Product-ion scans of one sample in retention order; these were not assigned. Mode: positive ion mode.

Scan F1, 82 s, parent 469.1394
mz,Intensity
365.023,42
286.840,33
268.042,61
266.035,79
264.030,100
250.006,41
248.031,37
248.003,49
246.016,44
226.092,33
221.018,44
187.082,35
184.089,32
155.056,38

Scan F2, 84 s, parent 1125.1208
mz,Intensity
835.615,17
789.487,20
777.958,17
629.810,14
602.720,14
565.956,15
226.091,20
205.111,14
204.113,30
188.088,15
187.084,100
145.084,23
106.850,23
73.902,15

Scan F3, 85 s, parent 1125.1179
mz,Intensity
915.545,9
643.803,11
627.754,12
368.785,18
226.097,14
204.114,32
203.052,18
202.973,22
192.939,13
188.093,13
187.087,100
144.084,18
95.060,17
59.061,20

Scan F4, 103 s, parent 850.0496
mz,Intensity
808.979,22
807.997,100
703.054,26
686.121,28
675.951,20
603.712,29
574.821,20
464.280,7
403.764,28
198.862,16
132.989,31

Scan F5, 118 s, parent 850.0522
mz,Intensity
808.002,100
730.981,33
729.647,41
727.675,57
675.962,20
587.803,32
576.030,26
563.965,27
473.955,40
455.097,36
388.930,46
387.843,33
218.966,24
194.000,30

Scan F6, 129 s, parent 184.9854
mz,Intensity
156.960,39
149.099,20
126.978,57
120.946,46
101.962,40
98.975,100
90.082,35
60.052,47

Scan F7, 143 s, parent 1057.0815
mz,Intensity
947.622,32
945.015,55
943.992,100
942.219,25
909.546,25
890.397,30
885.865,27
823.863,38
779.643,27
735.303,30
328.920,31
154.081,45
136.072,27
67.943,24

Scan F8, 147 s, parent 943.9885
mz,Intensity
944.000,100
793.991,41
769.672,35
697.099,51
646.823,37
620.976,54
547.743,45
532.782,43
531.859,41
528.673,38
507.203,57
466.703,32
317.247,42
107.969,46

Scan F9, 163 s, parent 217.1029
mz,Intensity
186.930,25
181.071,86
176.933,28
168.928,45
160.074,100
143.046,45
138.063,51
134.944,56
133.081,27
133.062,48
132.080,43
130.065,41
127.969,54
115.055,44

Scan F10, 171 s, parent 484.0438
mz,Intensity
389.982,29
253.886,31
249.982,43
231.986,33
215.975,48
207.964,37
205.971,100
189.958,31
187.829,25
185.981,29
168.079,26
166.941,28
108.061,29
102.088,24

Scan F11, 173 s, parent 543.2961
mz,Intensity
505.837,18
354.817,15
338.985,16
327.154,15
291.144,17
288.965,15
284.144,25
283.139,87
240.155,17
239.150,100
154.182,20
144.105,19
125.088,19
119.143,14

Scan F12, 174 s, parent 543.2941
mz,Intensity
386.477,5
376.822,6
375.838,5
285.151,8
284.143,18
283.141,100
283.067,5
240.154,10
239.150,58
219.113,5
184.787,5
166.114,4
97.940,5
95.014,5

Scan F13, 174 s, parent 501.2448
mz,Intensity
499.385,14
407.084,14
374.785,19
354.199,15
283.139,61
242.105,15
241.097,100
239.157,25
196.992,19
196.172,15
182.930,16
117.847,14
116.101,15
52.954,19

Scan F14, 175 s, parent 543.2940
mz,Intensity
529.272,20
502.842,16
448.889,17
415.187,12
395.461,20
378.973,19
285.096,14
284.133,16
283.141,100
242.913,21
241.090,16
240.151,22
239.150,86
147.127,16

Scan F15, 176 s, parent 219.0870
mz,Intensity
219.090,26
165.071,13
160.075,100
159.063,20
151.946,12
146.051,15
143.069,26
138.067,82
133.061,13
132.081,24
131.078,12
115.054,37
110.069,18
105.071,18

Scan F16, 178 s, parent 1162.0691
mz,Intensity
944.952,17
944.004,70
813.629,15
705.686,19
675.088,16
637.336,15
603.850,14
523.150,18
352.960,17
242.095,18
241.095,100
239.095,23
194.045,38
144.144,24

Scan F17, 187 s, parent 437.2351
mz,Intensity
437.234,100
413.182,25
404.229,16
339.079,9
327.870,15
286.941,15
270.930,18
266.789,22
251.917,26
248.097,13
234.896,13
216.862,24
169.067,20
158.064,21

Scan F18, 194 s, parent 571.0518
mz,Intensity
374.025,24
336.996,62
335.004,23
298.134,27
241.949,26
239.947,43
230.001,37
229.962,35
225.952,26
211.949,23
168.081,100
137.127,29
128.061,24
105.043,48

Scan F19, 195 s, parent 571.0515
mz,Intensity
569.329,18
569.290,30
334.998,21
248.018,20
239.951,30
230.000,34
229.954,36
211.060,22
197.977,22
169.083,42
168.081,87
167.072,37
121.008,100
109.007,18

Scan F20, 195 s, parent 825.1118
mz,Intensity
692.716,33
621.312,30
572.052,30
482.122,36
408.029,48
345.002,100
337.023,32
336.992,45
334.998,48
255.067,36
251.008,29
184.980,30
182.085,32
131.910,31

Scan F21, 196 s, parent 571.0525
mz,Intensity
569.305,31
335.009,37
302.991,30
255.917,28
248.010,29
229.958,38
211.950,25
210.053,25
200.053,27
169.084,38
168.080,100
167.075,31
152.981,26
121.009,47

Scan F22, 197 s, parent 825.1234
mz,Intensity
469.009,48
466.007,68
426.000,46
360.981,61
346.994,67
345.098,45
345.005,75
337.001,54
334.997,100
290.964,45
182.109,52
166.060,49
137.024,50
122.008,45

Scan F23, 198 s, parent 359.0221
mz,Intensity
334.911,90
315.226,69
278.947,67
256.914,92
241.050,90
211.937,87
209.104,67
197.990,67
168.080,88
140.924,67
121.062,63
121.014,75
102.106,100
86.036,63

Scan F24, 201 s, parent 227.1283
mz,Intensity
209.095,20
194.078,20
182.967,21
137.088,20
136.085,75
135.076,43
134.070,100
133.063,19
119.058,51
98.975,20
94.065,29
93.055,24
92.049,21
64.913,22

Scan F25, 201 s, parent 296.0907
mz,Intensity
296.088,33
264.063,31
253.959,17
240.042,17
238.048,60
237.044,100
222.823,18
219.841,22
191.982,18
183.026,21
180.014,24
154.988,20
154.001,19
145.048,17

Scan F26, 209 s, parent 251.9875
mz,Intensity
234.952,17
216.010,26
214.000,27
212.938,17
198.921,22
188.990,23
171.973,100
168.925,21
166.001,22
141.092,16
138.984,26
117.895,26
102.088,20
90.964,19

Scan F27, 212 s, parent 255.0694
mz,Intensity
255.067,26
234.073,23
213.993,33
175.143,22
173.967,71
171.970,100
168.085,20
165.074,26
164.003,19
154.004,20
150.031,31
105.041,22
104.050,22
84.910,29

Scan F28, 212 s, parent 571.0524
mz,Intensity
336.995,41
334.997,70
247.924,25
241.939,32
230.002,29
220.036,28
201.953,24
200.059,29
182.084,22
173.979,26
169.086,30
168.080,43
167.070,23
121.012,100

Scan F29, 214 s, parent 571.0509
mz,Intensity
465.504,24
344.996,32
337.000,63
335.003,37
239.951,32
231.014,28
229.999,32
212.046,36
211.945,26
179.972,30
169.075,32
168.079,78
167.075,44
121.009,100

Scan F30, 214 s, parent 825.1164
mz,Intensity
468.011,44
410.019,30
355.387,30
346.996,38
344.994,28
336.994,49
335.000,100
319.004,28
249.016,27
245.913,26
229.953,43
186.935,26
179.847,28
119.968,26

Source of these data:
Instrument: maXis
Run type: standard
Extract: methanol
Dose: 10 µM
Title: NIH Pharmacologically Active Library
